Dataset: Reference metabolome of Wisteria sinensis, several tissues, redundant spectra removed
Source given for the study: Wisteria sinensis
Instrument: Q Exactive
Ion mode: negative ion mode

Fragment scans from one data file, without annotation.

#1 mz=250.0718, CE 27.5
mass: [250.072, 206.082, 135.044, 133.032, 132.029, 115.003, 114.019, 91.054, 88.039, 71.013]
rel_int: [179, 22, 45, 24, 997, 175, 57, 23, 999, 102]

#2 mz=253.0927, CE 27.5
mass: [193.071, 161.045, 101.023, 100.987, 59.013]
rel_int: [122, 60, 45, 22, 999]

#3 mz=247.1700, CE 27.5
mass: [247.170, 231.140, 220.170, 205.159, 184.001]
rel_int: [999, 5, 15, 5, 9]

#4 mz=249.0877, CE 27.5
mass: [191.054, 190.050, 172.039, 146.060, 145.048, 144.044, 131.037, 128.050, 118.065, 58.028]
rel_int: [51, 723, 127, 468, 51, 999, 144, 116, 152, 63]

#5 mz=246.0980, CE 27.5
mass: [246.098, 228.087, 202.108, 131.070, 130.086, 115.002, 88.039, 75.007, 74.023, 71.012]
rel_int: [732, 48, 568, 630, 716, 399, 675, 39, 999, 259]

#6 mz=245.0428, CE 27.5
mass: [245.043, 171.005, 152.995, 119.034, 101.023, 96.968, 89.023, 87.008, 78.958, 59.012]
rel_int: [741, 336, 839, 108, 80, 95, 70, 40, 999, 86]

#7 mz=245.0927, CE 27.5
mass: [245.093, 203.082, 201.102, 142.065, 116.049, 116.034, 98.024, 74.023, 70.028, 58.028]
rel_int: [802, 776, 77, 96, 328, 360, 253, 999, 180, 244]

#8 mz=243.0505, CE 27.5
mass: [243.050, 199.060, 155.034, 137.023, 111.044, 110.023, 93.033, 87.007, 83.049, 81.033]
rel_int: [569, 35, 71, 283, 111, 27, 330, 999, 102, 30]

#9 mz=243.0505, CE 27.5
mass: [243.050, 199.060, 155.034, 137.023, 111.044, 110.023, 93.033, 87.007, 83.049, 81.033]
rel_int: [569, 35, 71, 283, 111, 27, 330, 999, 102, 30]

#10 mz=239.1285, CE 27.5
mass: [239.128, 195.138, 179.055, 151.112, 135.080, 125.096, 123.080, 109.065, 59.012, 57.033]
rel_int: [999, 638, 46, 190, 64, 50, 226, 126, 58, 689]

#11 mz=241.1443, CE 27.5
mass: [241.145, 209.118, 197.154, 184.001, 166.131, 165.128, 163.112, 111.080, 97.065, 83.049]
rel_int: [22, 49, 183, 23, 76, 999, 31, 99, 110, 41]

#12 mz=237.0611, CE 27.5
mass: [237.061, 129.018, 101.023, 97.028, 87.007, 85.028, 75.008, 72.992, 71.012, 59.012]
rel_int: [250, 238, 62, 46, 999, 97, 233, 87, 115, 84]

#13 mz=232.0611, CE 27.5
mass: [188.071, 146.060, 135.044, 134.060, 117.033, 114.019, 96.992, 91.054, 70.028, 59.013]
rel_int: [66, 53, 34, 179, 258, 999, 104, 52, 547, 48]

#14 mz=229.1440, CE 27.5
mass: [229.144, 212.136, 211.133, 185.154, 168.146, 167.143, 165.127, 129.054, 59.013]
rel_int: [999, 12, 178, 9, 18, 305, 9, 24, 10]

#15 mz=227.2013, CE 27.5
mass: [227.201]
rel_int: [999]

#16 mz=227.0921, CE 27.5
mass: [227.092, 209.081, 165.091, 152.083, 151.076, 139.075, 137.023, 75.008, 72.992]
rel_int: [279, 30, 39, 32, 33, 28, 39, 38, 999]

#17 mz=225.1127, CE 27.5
mass: [225.113, 147.080, 97.065, 59.012]
rel_int: [329, 35, 27, 999]

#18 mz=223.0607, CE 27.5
mass: [223.061, 208.037, 193.014, 179.071, 164.047, 163.039, 152.011, 149.024, 121.028, 93.033]
rel_int: [403, 518, 384, 102, 619, 100, 102, 999, 375, 97]

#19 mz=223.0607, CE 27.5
mass: [223.061, 208.037, 193.013, 165.018, 164.047, 163.039, 152.010, 149.023, 121.028, 93.033]
rel_int: [517, 999, 828, 160, 392, 186, 179, 715, 320, 209]

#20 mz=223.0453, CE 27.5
mass: [223.044, 205.035, 129.018, 111.008, 101.023, 85.028, 83.013, 71.012, 59.012, 57.033]
rel_int: [245, 330, 242, 382, 113, 999, 103, 133, 164, 227]

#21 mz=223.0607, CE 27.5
mass: [223.061, 208.037, 193.013, 179.070, 164.047, 163.039, 149.023, 135.044, 121.028, 93.033]
rel_int: [396, 570, 408, 95, 615, 116, 999, 83, 325, 121]

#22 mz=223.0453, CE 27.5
mass: [223.045, 205.034, 129.018, 111.008, 85.028, 83.012, 72.992, 71.012, 59.012, 57.033]
rel_int: [257, 261, 281, 392, 999, 145, 121, 173, 149, 239]

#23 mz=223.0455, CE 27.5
mass: [223.045, 205.035, 129.018, 111.008, 101.023, 85.028, 83.013, 71.012, 59.012, 57.033]
rel_int: [315, 382, 295, 464, 121, 999, 98, 122, 98, 188]

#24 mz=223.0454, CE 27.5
mass: [223.045, 205.035, 129.018, 111.008, 101.023, 85.028, 83.012, 71.013, 59.013, 57.033]
rel_int: [295, 380, 285, 467, 127, 999, 99, 137, 95, 171]

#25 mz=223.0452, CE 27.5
mass: [223.045, 205.035, 129.018, 111.008, 101.023, 85.028, 83.013, 71.012, 59.012, 57.033]
rel_int: [297, 351, 327, 458, 121, 999, 84, 156, 108, 220]

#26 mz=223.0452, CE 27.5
mass: [223.045, 205.035, 129.018, 111.008, 101.023, 85.028, 83.012, 71.012, 59.012, 57.033]
rel_int: [439, 485, 331, 459, 97, 999, 101, 136, 93, 190]

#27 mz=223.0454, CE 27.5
mass: [223.044, 205.035, 129.018, 111.008, 101.023, 85.028, 83.013, 71.012, 59.012, 57.033]
rel_int: [354, 380, 271, 464, 127, 999, 92, 134, 98, 179]

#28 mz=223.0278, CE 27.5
mass: [223.028, 208.037, 206.997, 193.014, 149.009, 93.000, 75.961, 74.989, 59.966, 59.013]
rel_int: [999, 21, 53, 16, 125, 123, 10, 110, 8, 11]

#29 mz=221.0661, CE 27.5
mass: [221.066, 206.094, 190.998, 179.106, 85.028, 80.964, 78.958, 59.012]
rel_int: [250, 480, 297, 321, 398, 233, 984, 999]

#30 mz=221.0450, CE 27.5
mass: [221.045, 207.025, 206.021, 192.001, 190.998, 163.003, 135.008, 119.013, 107.012, 59.012]
rel_int: [265, 67, 999, 49, 855, 225, 93, 20, 32, 53]

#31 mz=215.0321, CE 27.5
mass: [215.030, 156.821, 144.008, 97.065, 71.012, 70.912, 59.012]
rel_int: [288, 166, 999, 273, 224, 136, 356]

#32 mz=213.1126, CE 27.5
mass: [213.112, 170.126, 169.122, 151.112]
rel_int: [173, 67, 999, 132]

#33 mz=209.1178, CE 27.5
mass: [209.118, 165.128, 121.028, 59.013]
rel_int: [145, 28, 90, 999]

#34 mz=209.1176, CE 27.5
mass: [209.118, 191.107, 181.123, 165.128, 164.940, 121.028, 111.080, 97.065, 69.033, 59.012]
rel_int: [547, 86, 85, 374, 203, 999, 101, 112, 94, 372]

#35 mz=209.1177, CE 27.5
mass: [209.118, 194.058, 179.034, 164.940, 163.112, 125.096, 122.032, 121.028, 83.013, 59.012]
rel_int: [999, 16, 13, 70, 12, 16, 12, 312, 15, 111]

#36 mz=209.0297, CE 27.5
mass: [209.029, 191.019, 133.013, 129.018, 89.023, 85.028, 72.992, 71.012, 59.012, 57.033]
rel_int: [248, 128, 126, 59, 117, 999, 70, 273, 163, 93]

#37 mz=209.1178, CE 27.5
mass: [209.118, 167.107, 165.127, 164.940, 163.112, 125.096, 121.028, 83.049, 83.013, 59.013]
rel_int: [999, 238, 79, 213, 65, 217, 914, 84, 159, 368]

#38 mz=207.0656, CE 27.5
mass: [207.066, 193.045, 192.042, 177.018, 164.047, 149.023, 134.032, 133.028, 105.033]
rel_int: [176, 74, 999, 134, 30, 20, 20, 363, 48]

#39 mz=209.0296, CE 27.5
mass: [209.030, 191.019, 142.998, 89.023, 87.007, 85.028, 72.992, 71.012, 59.012, 57.033]
rel_int: [207, 151, 107, 139, 125, 999, 112, 465, 227, 170]

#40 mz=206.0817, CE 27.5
mass: [206.082, 165.075, 164.071, 148.047, 147.044, 91.054, 72.008, 70.029, 58.028]
rel_int: [355, 55, 999, 23, 366, 137, 66, 130, 420]

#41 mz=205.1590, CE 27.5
mass: [205.159, 189.128]
rel_int: [999, 20]

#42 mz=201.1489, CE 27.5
mass: [201.149, 183.138, 159.014, 155.143, 141.935, 139.112, 132.056, 99.924, 65.013, 59.012]
rel_int: [999, 19, 12, 55, 32, 14, 14, 28, 15, 258]

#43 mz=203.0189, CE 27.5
mass: [203.019, 141.018, 115.003, 97.028, 95.013, 87.008, 85.028, 72.992, 71.012, 69.033]
rel_int: [940, 289, 116, 999, 101, 192, 160, 107, 655, 757]

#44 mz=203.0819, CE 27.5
mass: [203.082, 186.055, 159.092, 142.065, 130.065, 117.052, 116.049, 74.023, 72.008, 70.996]
rel_int: [600, 43, 191, 248, 35, 54, 999, 331, 214, 21]

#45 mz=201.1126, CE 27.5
mass: [201.112, 183.102, 175.062, 174.066, 140.115, 139.112, 111.080, 65.013, 59.012, 57.033]
rel_int: [999, 282, 29, 29, 50, 907, 47, 32, 159, 69]

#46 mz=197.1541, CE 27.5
mass: [182.021, 166.131, 165.128, 163.112, 162.838, 160.841, 111.080, 97.065, 95.049, 83.049]
rel_int: [70, 75, 999, 90, 300, 126, 229, 289, 61, 127]

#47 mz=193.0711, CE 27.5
mass: [193.071, 161.045, 125.023, 101.023, 99.008, 87.008, 85.028, 73.028, 71.013, 59.013]
rel_int: [673, 999, 252, 824, 454, 492, 651, 549, 487, 350]

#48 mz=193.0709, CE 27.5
mass: [193.071, 161.045, 101.023, 99.007, 97.028, 87.007, 85.028, 73.028, 71.012, 59.012]
rel_int: [672, 999, 730, 431, 230, 413, 526, 479, 470, 289]

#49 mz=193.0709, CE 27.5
mass: [193.071, 161.045, 141.018, 101.023, 99.008, 87.007, 85.028, 73.028, 71.012, 59.012]
rel_int: [772, 999, 169, 539, 309, 319, 352, 363, 348, 237]

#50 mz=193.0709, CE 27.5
mass: [193.071, 161.044, 101.023, 99.008, 97.028, 87.007, 85.028, 73.028, 71.012, 59.012]
rel_int: [672, 999, 899, 546, 270, 633, 705, 602, 608, 476]

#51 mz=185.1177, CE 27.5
mass: [185.118, 141.091, 121.051, 59.013]
rel_int: [158, 27, 22, 999]

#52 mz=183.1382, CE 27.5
mass: [183.138, 168.005, 157.051, 156.056, 139.002]
rel_int: [999, 7, 5, 5, 5]

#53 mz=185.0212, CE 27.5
mass: [185.021, 152.995, 142.086, 110.984, 96.969, 78.958, 73.028, 70.081]
rel_int: [292, 64, 30, 999, 39, 819, 37, 24]

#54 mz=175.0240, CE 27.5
mass: [175.024, 148.051, 134.035, 115.003, 87.007, 85.028, 72.992, 71.013, 65.013, 59.012]
rel_int: [227, 35, 42, 999, 953, 44, 59, 398, 35, 240]

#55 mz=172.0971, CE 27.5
mass: [172.097, 131.090, 130.086, 128.107, 93.033]
rel_int: [129, 35, 999, 24, 60]

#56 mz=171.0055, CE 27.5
mass: [171.006, 127.039, 109.028, 99.007, 96.968, 96.959, 81.033, 78.958, 71.013, 65.038]
rel_int: [94, 259, 333, 28, 192, 46, 77, 999, 61, 31]

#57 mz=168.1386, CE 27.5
mass: [168.138, 125.023, 58.028]
rel_int: [68, 100, 999]

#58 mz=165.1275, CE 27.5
mass: [165.128, 150.031, 137.024, 135.044, 121.028, 111.080, 109.065, 97.065, 83.049, 57.033]
rel_int: [999, 82, 37, 36, 550, 522, 47, 36, 64, 336]

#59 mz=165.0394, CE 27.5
mass: [165.039, 147.029, 105.018, 101.023, 99.008, 87.007, 75.007, 72.992, 71.012, 59.012]
rel_int: [490, 71, 722, 33, 119, 999, 327, 56, 81, 82]

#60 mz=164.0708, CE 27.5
mass: [164.071, 150.031, 148.048, 147.044, 137.035, 122.035, 121.028, 87.007, 72.008, 65.997]
rel_int: [429, 33, 72, 999, 31, 37, 149, 35, 417, 32]
